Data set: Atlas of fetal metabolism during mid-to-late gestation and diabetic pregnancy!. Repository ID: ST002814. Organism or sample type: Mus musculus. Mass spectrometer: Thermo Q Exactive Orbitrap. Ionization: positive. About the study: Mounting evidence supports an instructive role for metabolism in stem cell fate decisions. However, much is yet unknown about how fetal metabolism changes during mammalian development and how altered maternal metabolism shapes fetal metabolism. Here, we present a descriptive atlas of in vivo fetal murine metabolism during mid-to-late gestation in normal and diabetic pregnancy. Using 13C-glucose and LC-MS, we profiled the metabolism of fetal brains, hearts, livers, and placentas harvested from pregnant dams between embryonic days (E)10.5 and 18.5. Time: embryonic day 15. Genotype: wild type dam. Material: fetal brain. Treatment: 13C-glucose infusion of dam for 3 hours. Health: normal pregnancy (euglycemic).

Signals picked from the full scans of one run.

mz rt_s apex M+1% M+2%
190.116 18 4.6e3 - -
208.001 21 4.7e3 - -
152.070 28 4.9e3 - -
194.153 31 6.7e3 - -
154.990 35 2.7e4 - -
424.361 35 6.2e3 - -
201.148 35 4.7e3 - -
171.119 38 8.1e3 - -
218.110 38 4.7e3 - -
89.071 41 5.4e3 - -
161.117 41 4.9e3 - -
171.053 45 5.9e3 - -
104.042 45 5.7e3 - -
234.067 48 6.4e3 - -
137.983 48 4.9e3 - -
212.012 52 4.3e4 - -
193.158 52 5.1e3 - -
142.026 52 5.0e3 - -
294.132 52 4.9e3 - -
212.179 55 3.3e4 - -
427.152 55 6.0e3 - -
269.210 55 4.7e3 - -
223.168 55 4.3e3 - -
212.067 58 9.6e3 - -
91.054 58 6.1e3 - -
156.138 58 5.5e3 - -
241.144 58 4.7e3 - -
278.210 58 4.5e3 - -
174.148 58 4.3e3 - -
104.082 62 5.1e3 - -
100.039 62 5.1e3 - -
230.117 62 4.5e3 - -
171.185 65 1.0e4 - -
515.986 65 6.1e3 - -
193.143 65 5.5e3 - -
258.054 65 5.5e3 - -
126.052 65 5.3e3 - -
209.153 65 4.4e3 - -
104.099 69 7.3e3 - -
155.081 69 5.1e3 - -
